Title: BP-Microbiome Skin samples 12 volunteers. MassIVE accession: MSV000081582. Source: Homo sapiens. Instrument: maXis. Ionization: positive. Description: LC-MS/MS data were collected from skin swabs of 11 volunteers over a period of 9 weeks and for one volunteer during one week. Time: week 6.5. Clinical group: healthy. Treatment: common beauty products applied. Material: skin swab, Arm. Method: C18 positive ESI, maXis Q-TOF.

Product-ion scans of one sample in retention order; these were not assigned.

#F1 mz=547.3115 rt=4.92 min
++++, over 50%: m/z 115.958, 144.096, 149.027, 161.083, 211.086, 213.119, 218.110, 221.139, 226.226, 228.128, 239.133, 246.147, 319.200, 320.965, 333.210, 341.193, 359.206, 373.250, 373.941, 389.237, 412.992, 487.212, 487.296, 495.267, 500.021, 527.326, 527.495, 545.327

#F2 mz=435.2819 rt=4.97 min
++++, over 50%: m/z 435.284
+++, 15 to 50%: m/z 121.037, 127.146, 135.120, 139.053, 164.928, 227.918, 249.157, 296.255, 355.219, 401.244, 416.259, 433.220, 433.257
++, 4 to 15%: m/z 109.068, 161.133, 165.089, 175.090, 262.185, 275.169, 283.158, 285.168, 331.883, 334.169, 341.226, 357.203, 388.865, 433.302

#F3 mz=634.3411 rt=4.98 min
++++, over 50%: m/z 161.098, 175.095, 211.211, 213.117, 223.139, 231.117, 245.116, 249.144, 261.092, 285.138, 301.178, 316.294, 319.204, 352.175, 358.915, 383.151, 384.210, 437.089, 442.207, 446.280, 449.351, 453.270, 491.280, 492.299, 497.149, 517.273, 555.190, 583.372

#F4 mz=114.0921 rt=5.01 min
++++, over 50%: m/z 114.092
+++, 15 to 50%: m/z 108.740

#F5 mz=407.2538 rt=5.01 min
++++, over 50%: m/z 121.044, 407.253
+++, 15 to 50%: m/z 107.086, 109.063, 117.074, 122.045, 125.092, 141.133, 151.108, 185.134, 193.130, 205.190, 211.098, 245.128, 272.941, 278.895, 289.958, 291.212, 295.181, 302.176, 310.912, 340.855, 374.061, 389.247, 390.244, 391.240, 405.239
++, 4 to 15%: m/z 387.329

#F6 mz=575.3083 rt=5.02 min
++++, over 50%: m/z 151.112, 189.112, 206.059, 214.118, 227.130, 228.125, 235.935, 308.135, 322.202, 367.229, 369.190, 397.224, 402.247, 442.499, 509.045, 521.704, 541.298, 558.302
+++, 15 to 50%: m/z 89.061, 109.063, 153.090, 179.093, 245.138, 377.004, 389.213, 415.228, 417.228, 517.272

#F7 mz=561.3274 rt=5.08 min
++++, over 50%: m/z 125.097, 143.110, 175.097, 401.217
+++, 15 to 50%: m/z 114.105, 132.114, 136.076, 139.074, 157.088, 161.088, 173.104, 195.105, 213.110, 227.127, 227.274, 265.165, 295.191, 345.104, 355.223, 369.229, 373.219, 387.279, 395.475, 453.184, 483.346, 529.310, 543.328, 545.234

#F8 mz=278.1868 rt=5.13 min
++++, over 50%: m/z 179.021, 205.099, 222.145, 278.187
+++, 15 to 50%: m/z 149.019, 191.091, 191.815, 206.099, 221.118, 233.128, 236.907, 249.122, 250.218
++, 4 to 15%: m/z 187.879

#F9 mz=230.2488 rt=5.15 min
++++, over 50%: m/z 230.250
+++, 15 to 50%: m/z 97.064, 136.930, 197.129, 212.236

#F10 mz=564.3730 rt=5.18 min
++++, over 50%: m/z 387.234
+++, 15 to 50%: m/z 163.150, 167.071, 171.102, 191.069, 218.160, 269.177, 285.208, 303.158, 312.094, 345.189, 353.186, 359.246, 361.165, 370.238, 375.245, 394.739, 395.850, 412.866, 461.321, 483.730, 511.331, 529.277, 529.341, 544.231, 547.354, 561.336, 562.324

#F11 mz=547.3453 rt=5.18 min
++++, over 50%: m/z 369.217, 493.741, 545.327, 545.359
+++, 15 to 50%: m/z 98.105, 99.048, 105.071, 126.061, 127.067, 143.110, 161.103, 191.072, 199.090, 201.118, 211.132, 227.126, 249.182, 267.201, 277.959, 287.182, 325.113, 380.233, 418.878, 425.151, 471.237, 489.567, 511.339, 529.369

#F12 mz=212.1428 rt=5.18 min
++++, over 50%: m/z 107.090, 195.121
+++, 15 to 50%: m/z 149.936, 152.005, 176.976, 185.131, 196.123, 196.170, 198.138

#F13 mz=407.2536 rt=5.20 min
++++, over 50%: m/z 121.039, 407.254
+++, 15 to 50%: m/z 91.057, 122.042, 139.051, 189.112, 197.115, 205.118, 223.198, 255.049, 291.154, 347.990, 363.854, 389.241, 390.245
++, 4 to 15%: m/z 249.153, 293.251, 336.217, 336.943, 347.253, 363.308, 367.930, 368.685, 373.238, 373.338, 386.922, 392.215, 396.036

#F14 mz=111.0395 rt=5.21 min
++++, over 50%: m/z 88.025, 90.005, 97.027, 99.017, 105.945

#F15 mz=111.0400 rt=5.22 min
++++, over 50%: m/z 88.023, 90.005, 96.005, 97.025, 99.017, 101.039, 106.033, 108.019

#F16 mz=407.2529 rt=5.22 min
++++, over 50%: m/z 407.254
+++, 15 to 50%: m/z 180.081, 197.135, 389.244, 404.671
++, 4 to 15%: m/z 107.088, 121.046, 137.096, 143.069, 145.100, 153.088, 203.119, 233.116, 244.945, 250.942, 279.230, 282.241, 345.961, 355.308, 355.428, 366.848, 368.205, 373.058, 379.075, 390.234, 391.216, 405.175, 405.221

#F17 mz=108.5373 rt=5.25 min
++++, over 50%: m/z 98.512
+++, 15 to 50%: m/z 90.525, 90.945, 95.102, 97.515

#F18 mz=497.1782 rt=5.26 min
++++, over 50%: m/z 497.178
+++, 15 to 50%: m/z 81.091, 129.058, 153.088, 247.124, 255.170, 259.168, 271.151, 279.074, 287.199, 319.222, 331.133, 331.162, 335.241, 346.024, 352.283, 370.141, 373.188, 379.126, 380.195, 383.150, 412.967, 420.829, 425.077, 443.282, 451.257, 463.368, 481.380

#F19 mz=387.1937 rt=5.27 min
++++, over 50%: m/z 387.196
+++, 15 to 50%: m/z 95.084, 109.065, 126.108, 147.118, 175.015, 193.025, 227.049, 231.083, 235.163, 245.058, 259.097, 259.193, 274.154, 275.070, 276.073, 321.203, 322.237, 331.131, 332.128, 346.249, 365.007, 371.224
++, 4 to 15%: m/z 251.172, 309.190, 344.144, 385.235, 385.266

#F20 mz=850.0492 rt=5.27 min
++++, over 50%: m/z 99.042, 233.908, 248.915, 551.966, 592.123, 807.999
+++, 15 to 50%: m/z 214.115, 267.039, 317.944, 435.290, 437.188, 445.029, 448.803, 451.971, 505.230, 511.308, 523.949, 543.949, 565.287, 598.103, 642.462, 663.405, 676.056, 734.691, 788.502, 793.534, 809.015, 845.457

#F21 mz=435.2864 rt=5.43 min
++++, over 50%: m/z 121.039, 189.120, 192.134, 227.088, 281.744, 328.325, 340.720, 415.820, 417.275, 432.901
+++, 15 to 50%: m/z 139.051, 193.166, 201.146, 253.132, 316.192, 341.006, 346.916, 351.191, 370.314, 374.957, 391.303, 392.342, 397.794, 415.213, 418.297, 421.299, 433.219, 433.261

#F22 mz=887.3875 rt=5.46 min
++++, over 50%: m/z 887.389
+++, 15 to 50%: m/z 119.089, 866.401
++, 4 to 15%: m/z 174.079, 279.157, 343.127, 371.118, 401.084, 409.159, 433.244, 495.227, 525.297, 541.226, 564.106, 597.360, 644.838, 650.424, 801.034, 828.337, 838.121, 838.351, 841.088, 849.555, 853.384, 867.400, 868.417, 883.411, 885.404

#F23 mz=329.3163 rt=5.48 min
++++, over 50%: m/z 268.264, 329.320
+++, 15 to 50%: m/z 245.125, 268.304
++, 4 to 15%: m/z 85.090, 149.062, 151.117, 161.133, 177.127, 193.122, 195.144, 204.919, 210.123, 211.210, 226.983, 228.146, 239.176, 241.198, 268.799, 269.268, 270.271, 277.204, 279.244, 279.736, 302.933, 303.179, 327.044, 327.249

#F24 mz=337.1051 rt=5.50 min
++++, over 50%: m/z 107.974, 108.088, 113.035, 126.097, 149.092, 159.123, 171.156, 178.131, 208.145, 209.118, 319.296, 326.060, 335.223
+++, 15 to 50%: m/z 151.011, 160.838, 173.060, 181.053, 197.037, 203.079, 330.215

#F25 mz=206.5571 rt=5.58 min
++++, over 50%: m/z 105.032, 106.035, 179.005, 197.012
+++, 15 to 50%: m/z 87.887, 113.935, 160.994, 195.054, 204.054
++, 4 to 15%: m/z 96.068, 204.083

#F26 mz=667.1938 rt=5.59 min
++++, over 50%: m/z 353.080, 354.088
+++, 15 to 50%: m/z 123.119, 153.088, 171.903, 185.112, 191.099, 201.084, 217.046, 253.161, 283.023, 328.156, 337.107, 338.108, 345.115, 348.143, 352.123, 353.123, 353.232, 355.076, 371.094, 381.223, 399.203, 443.286, 614.387, 650.408, 665.416, 667.200

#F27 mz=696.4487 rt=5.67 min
++++, over 50%: m/z 340.215
+++, 15 to 50%: m/z 99.046, 159.120, 178.970, 183.175, 278.218, 341.215, 379.164, 397.152, 413.343, 611.178
++, 4 to 15%: m/z 177.116, 189.112, 281.150, 287.199, 289.183, 300.940, 342.219, 383.127, 474.371, 475.263, 490.319, 519.177, 597.305, 604.288, 622.366, 677.436, 681.265

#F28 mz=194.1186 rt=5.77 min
++++, over 50%: m/z 194.118
+++, 15 to 50%: m/z 113.965, 149.012, 170.953, 176.099
++, 4 to 15%: m/z 175.224

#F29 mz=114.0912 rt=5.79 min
++++, over 50%: m/z 114.092
+++, 15 to 50%: m/z 113.069, 114.073
++, 4 to 15%: m/z 114.116

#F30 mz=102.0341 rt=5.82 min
++++, over 50%: m/z 99.528
++, 4 to 15%: m/z 84.562

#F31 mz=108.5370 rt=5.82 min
++++, over 50%: m/z 98.513
+++, 15 to 50%: m/z 96.013

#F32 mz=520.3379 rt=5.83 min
++++, over 50%: m/z 184.070, 520.345
+++, 15 to 50%: m/z 104.105, 117.087, 159.934, 185.080, 195.102, 231.089, 233.073, 263.184, 322.958, 327.119, 330.927, 359.144, 359.989, 369.178, 377.216, 451.489, 453.248, 464.276, 469.099, 478.832, 485.187, 491.196, 498.497, 502.317, 507.561, 517.254

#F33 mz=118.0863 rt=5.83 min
++++, over 50%: m/z 118.087
+++, 15 to 50%: m/z 105.773

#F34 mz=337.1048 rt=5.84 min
++++, over 50%: m/z 123.077, 127.148, 169.123, 175.150, 209.000, 221.884, 234.070, 234.194, 335.222

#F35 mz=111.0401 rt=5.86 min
++++, over 50%: m/z 79.015, 87.004, 97.031, 105.018, 108.964, 109.038

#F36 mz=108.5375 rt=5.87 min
++++, over 50%: m/z 98.512
+++, 15 to 50%: m/z 87.008, 88.021, 93.179, 97.527, 98.474, 99.533, 99.812, 105.258

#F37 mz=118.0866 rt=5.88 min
++++, over 50%: m/z 107.520, 118.088

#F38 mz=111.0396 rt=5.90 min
++++, over 50%: m/z 88.029, 97.033, 98.512, 99.013, 107.519
+++, 15 to 50%: m/z 99.535, 102.308, 103.144
++, 4 to 15%: m/z 86.247

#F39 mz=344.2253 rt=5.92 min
++++, over 50%: m/z 124.076, 163.077, 164.068, 167.082, 197.137, 201.090, 315.115, 328.207
+++, 15 to 50%: m/z 112.099, 149.063, 162.078, 255.113, 273.257, 285.178, 302.024, 320.979, 325.249, 326.293, 328.246, 329.237
++, 4 to 15%: m/z 225.975, 326.017

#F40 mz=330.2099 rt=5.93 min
++++, over 50%: m/z 141.944, 147.116, 149.062, 162.081, 211.057, 213.188, 231.235, 253.215, 295.195
+++, 15 to 50%: m/z 93.069, 111.084, 248.260, 261.214, 269.184, 297.721, 302.207, 313.189

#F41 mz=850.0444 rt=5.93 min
++++, over 50%: m/z 808.010
+++, 15 to 50%: m/z 182.968, 229.162, 238.080, 265.116, 297.258, 351.250, 357.155, 440.908, 451.971, 503.953, 516.472, 537.334, 580.278, 583.141, 614.747, 655.971, 674.290, 697.047, 726.535, 730.430, 741.269, 753.448, 789.412, 809.018, 831.423, 848.232, 848.350

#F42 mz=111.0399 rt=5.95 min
++++, over 50%: m/z 91.031, 96.007, 99.013, 100.030

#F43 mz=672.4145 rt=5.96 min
++++, over 50%: m/z 131.090, 169.136, 209.046, 212.121, 227.207, 242.140, 248.266, 253.222, 260.190, 282.191, 309.221, 313.272, 326.203, 330.208, 405.776, 657.367, 658.917
+++, 15 to 50%: m/z 95.084, 243.153, 249.047, 281.207, 282.281, 341.263, 367.156, 543.369, 631.380, 635.342, 636.350

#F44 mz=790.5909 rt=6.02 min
++++, over 50%: m/z 790.582
+++, 15 to 50%: m/z 117.100, 156.111, 176.139, 226.950, 227.205, 253.120, 378.201, 397.228, 415.184, 421.185, 440.324, 460.745, 477.159, 515.307, 525.716, 543.787, 599.373, 607.077, 609.171, 650.221, 704.177, 719.164, 746.702, 747.947, 753.405, 774.642, 787.445

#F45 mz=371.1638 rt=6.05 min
++++, over 50%: m/z 85.099, 109.103, 151.151, 203.136, 266.195, 268.265, 291.199, 371.166
+++, 15 to 50%: m/z 131.106, 132.988, 169.087, 177.127, 187.092, 243.016, 269.266, 282.318, 288.927, 293.248, 309.270, 309.295, 319.232, 326.308, 344.215, 352.250, 354.305, 354.900, 355.248
++, 4 to 15%: m/z 169.020

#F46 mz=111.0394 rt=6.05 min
++++, over 50%: m/z 88.027, 91.027, 99.015, 111.040

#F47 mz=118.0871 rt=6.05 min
++++, over 50%: m/z 118.086
+++, 15 to 50%: m/z 97.029

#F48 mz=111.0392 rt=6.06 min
++++, over 50%: m/z 79.019, 87.006, 97.025, 99.013, 100.028, 106.012
+++, 15 to 50%: m/z 95.044, 98.918

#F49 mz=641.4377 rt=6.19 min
++++, over 50%: m/z 137.134, 623.436
+++, 15 to 50%: m/z 93.071, 124.118, 143.076, 157.096, 165.168, 173.081, 217.192, 239.192, 248.153, 269.213, 283.147, 283.171, 285.061, 291.195, 372.179, 397.172, 398.100, 400.217, 405.752, 418.338, 437.296, 453.367, 493.291, 581.155, 605.425, 624.453

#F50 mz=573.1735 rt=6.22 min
++++, over 50%: m/z 573.173
+++, 15 to 50%: m/z 91.057, 111.080, 125.094, 149.059, 160.118, 167.107, 172.125, 317.211, 319.236, 349.178, 385.099, 405.195, 430.117, 531.131, 537.353, 539.355, 571.225
++, 4 to 15%: m/z 137.098, 171.107, 291.253, 294.243, 373.188, 411.063, 506.165, 506.778, 522.094, 555.358

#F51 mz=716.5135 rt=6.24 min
++++, over 50%: m/z 371.167
+++, 15 to 50%: m/z 101.060, 107.083, 117.089, 175.022, 228.137, 243.150, 243.298, 331.181, 354.312, 365.129, 366.121, 369.209, 373.158, 415.237, 443.204, 462.176, 473.064, 492.889, 519.803, 606.186, 619.360, 642.432, 661.093, 699.348, 699.516, 707.801, 714.473
